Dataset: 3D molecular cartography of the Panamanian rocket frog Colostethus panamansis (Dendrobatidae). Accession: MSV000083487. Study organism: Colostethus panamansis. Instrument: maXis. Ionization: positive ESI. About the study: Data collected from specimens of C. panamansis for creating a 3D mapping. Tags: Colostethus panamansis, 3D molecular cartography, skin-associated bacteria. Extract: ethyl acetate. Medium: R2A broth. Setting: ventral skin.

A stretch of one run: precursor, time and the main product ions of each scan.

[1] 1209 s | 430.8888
strong (>30%): 158.963 226.953
medium (5-30%): 132.989 137.071 198.970 235.133 237.109 248.157 313.184 349.234 428.301 429.238 429.276 429.317
weak (<5%): 160.963 210.087 212.970 261.079 299.167 304.053 317.131 334.002 359.125

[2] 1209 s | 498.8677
strong (>30%): 158.963 226.950
medium (5-30%): 158.826 159.986 177.940 179.132 209.078 217.087 223.096 255.118 267.128 283.977 293.128 293.185 303.189 305.239 309.164 312.906 319.187 368.171 386.966 437.209 451.263 495.572 496.240 496.479 497.241 497.278

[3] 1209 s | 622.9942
strong (>30%): 216.921 226.952 455.987 477.991 540.006
medium (5-30%): 158.965 218.924 287.949 302.215 331.948 352.899 391.972 393.966 395.968 413.967 415.969 457.975 475.988 538.843 539.959 541.002 542.014 558.019 602.037 619.375 620.439 621.157 621.437

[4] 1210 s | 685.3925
strong (>30%): 216.922 226.950
medium (5-30%): 123.091 124.088 147.007 174.958 181.104 186.987 195.966 217.102 218.920 219.099 239.013 251.039 269.130 286.977 300.964 342.868 347.148 351.190 362.930 376.029 381.187 425.274 435.204 481.206 617.492 683.336

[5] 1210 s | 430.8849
strong (>30%): 158.963 226.948
medium (5-30%): 118.129 123.040 129.058 132.986 164.065 168.008 176.071 182.132 193.084 209.151 241.007 243.075 257.186 274.258 291.155 300.219 311.300 317.201 332.119 364.178 383.245 428.314 429.277 429.314
weak (<5%): 237.106 303.188

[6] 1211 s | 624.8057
strong (>30%): 622.029
medium (5-30%): 158.964 216.921 226.950 540.004 558.015 623.026
weak (<5%): 218.916 455.991 477.981

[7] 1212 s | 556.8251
strong (>30%): 158.966 216.921 226.952 554.374 554.870
medium (5-30%): 124.126 143.122 148.935 155.111 217.105 218.920 231.035 253.138 284.985 295.116 301.208 304.155 312.946 373.179 497.261 512.234
weak (<5%): 147.005 164.991 179.062 254.105 299.063 437.321 516.457

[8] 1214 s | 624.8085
strong (>30%): 226.951 622.030
medium (5-30%): 158.964 216.922 218.917 393.969 475.995 477.989 540.008 623.032
weak (<5%): 352.895 354.897 415.974 558.010

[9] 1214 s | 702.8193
strong (>30%): 226.951
medium (5-30%): 158.965 362.927 430.915
weak (<5%): 698.985

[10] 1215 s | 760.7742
strong (>30%): 216.921 226.950
medium (5-30%): 158.962 200.950 218.920 284.908 336.925 352.899 420.886 430.918 673.496
weak (<5%): 173.142 251.025 362.924 422.883 561.212 587.536 692.502

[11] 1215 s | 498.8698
strong (>30%): 158.964 226.951
medium (5-30%): 141.099 226.992 227.022 237.110 251.028 253.143 433.249 435.267 497.329
weak (<5%): 100.011 161.021 176.959 177.093 193.112 197.085 227.198 228.959 282.285 301.174 307.264 363.059 401.181 431.348 451.259 452.277 497.293

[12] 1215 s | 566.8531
strong (>30%): 226.951 282.279 310.311
medium (5-30%): 158.963 227.957 281.294 283.282 299.306 309.325 311.311 327.334
weak (<5%): 284.290 312.309 362.929

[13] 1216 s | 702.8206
strong (>30%): 226.951
medium (5-30%): 158.964 362.927
weak (<5%): 294.935 430.917

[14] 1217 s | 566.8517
strong (>30%): 158.963 226.952 282.279 310.310
medium (5-30%): 281.296 283.281 299.304 300.310 309.324 311.312 327.335 328.341
weak (<5%): 227.956 312.319

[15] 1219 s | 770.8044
strong (>30%): 226.951
medium (5-30%): 158.963 294.937 362.925 430.916
weak (<5%): 227.954 363.932 498.899

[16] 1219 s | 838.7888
strong (>30%): 226.951 362.926 430.916
medium (5-30%): 294.940 363.930 431.918
weak (<5%): 216.919 227.951 234.897 251.032 498.899 566.882

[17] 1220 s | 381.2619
strong (>30%): 234.112 279.172 291.169 336.227
medium (5-30%): 112.075 126.091 168.107 178.083 180.099 182.115 206.119 225.138 225.161 236.126 263.175 292.173 293.182 306.224 337.235
weak (<5%): 149.062 166.087 194.083 235.113 265.149 266.151 280.165 308.201 322.206

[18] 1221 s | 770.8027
strong (>30%): 226.951
medium (5-30%): 158.962 162.056 294.939 362.926 430.913
weak (<5%): 131.011 216.920 218.163 220.018 251.030 267.021 268.994 287.154 352.898 380.047 431.030 587.540 636.249

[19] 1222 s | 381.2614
strong (>30%): 234.113 291.169 336.227
medium (5-30%): 112.075 126.092 157.133 176.062 178.087 180.102 206.079 206.117 225.158 235.112 236.126 263.136 263.181 265.155 279.167 292.173 306.220 308.196 308.235 322.211 337.229
weak (<5%): 148.077 178.123 181.103 293.179

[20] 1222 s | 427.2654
strong (>30%): 298.162 382.230
medium (5-30%): 100.039 103.123 107.084 113.095 114.065 130.136 158.961 162.996 164.038 167.105 181.085 185.119 195.105 210.149 213.115 238.140 270.172 299.166 323.192 364.220 366.233 382.268 384.244 409.282 410.288 424.446

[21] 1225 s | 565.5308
strong (>30%): 282.277 310.310
medium (5-30%): 158.963 226.953 281.295 283.280 299.304 300.309 309.325 311.313 327.337
weak (<5%): 140.068 312.321

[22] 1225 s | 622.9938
strong (>30%): 455.987 477.987 540.004 558.022
medium (5-30%): 158.964 204.974 216.923 226.948 245.932 267.942 309.958 331.955 333.943 349.956 351.962 354.944 393.967 413.981 415.972 457.971 475.995 478.987 541.013
weak (<5%): 186.968

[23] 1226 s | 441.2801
strong (>30%): 312.181
medium (5-30%): 98.061 103.122 147.004 149.094 167.107 171.147 178.095 182.135 193.122 199.134 267.006 268.977 275.191 298.168 313.178 314.193 317.194 375.182 375.309 380.220 381.356 382.233 396.251 396.380 399.302 423.290 425.276

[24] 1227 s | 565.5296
strong (>30%): 282.278 310.311
medium (5-30%): 281.294 283.283 299.307 309.326 311.314 327.336
weak (<5%): 300.308

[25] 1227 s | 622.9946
strong (>30%): 477.988 540.007 558.017
medium (5-30%): 171.950 204.971 288.923 289.944 290.925 291.940 292.916 311.951 329.954 331.950 333.944 351.961 353.951 356.961 393.968 395.971 411.979 413.976 415.979 455.982 475.995 476.989 493.990 541.011 621.430

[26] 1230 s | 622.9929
strong (>30%): 477.989 540.005 558.017
medium (5-30%): 125.992 289.945 290.924 291.939 331.954 333.949 351.962 353.955 391.974 393.968 413.980 415.971 455.982 457.977 475.991 478.993 541.011 559.023
weak (<5%): 204.970

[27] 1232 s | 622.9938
strong (>30%): 477.990 540.006
medium (5-30%): 287.943 289.944 331.951 333.949 351.958 393.969 413.978 414.970 415.975 455.989 457.986 475.994 541.008 558.021
weak (<5%): 311.951

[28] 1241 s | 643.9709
strong (>30%): 134.019 171.155 207.059 227.062 250.969 298.944 310.947 361.019 390.788 403.016 415.787 454.794 472.683 492.095 492.159 493.153 495.910 512.832 528.384 538.581 540.785 548.020 575.250 583.721 596.466 602.010 603.017 616.948

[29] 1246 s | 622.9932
strong (>30%): 477.990 540.007 558.015
medium (5-30%): 269.936 289.945 331.951 351.961 353.958 393.970 413.978 415.972 455.991 457.984 475.994 541.009
weak (<5%): 125.992 287.949 290.927 291.938 395.963

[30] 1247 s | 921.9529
strong (>30%): 140.065 189.089 233.121 301.145 373.765 447.946 470.945 561.008 580.369 622.028 631.638 684.688 753.625 797.774 819.576 848.843 891.389
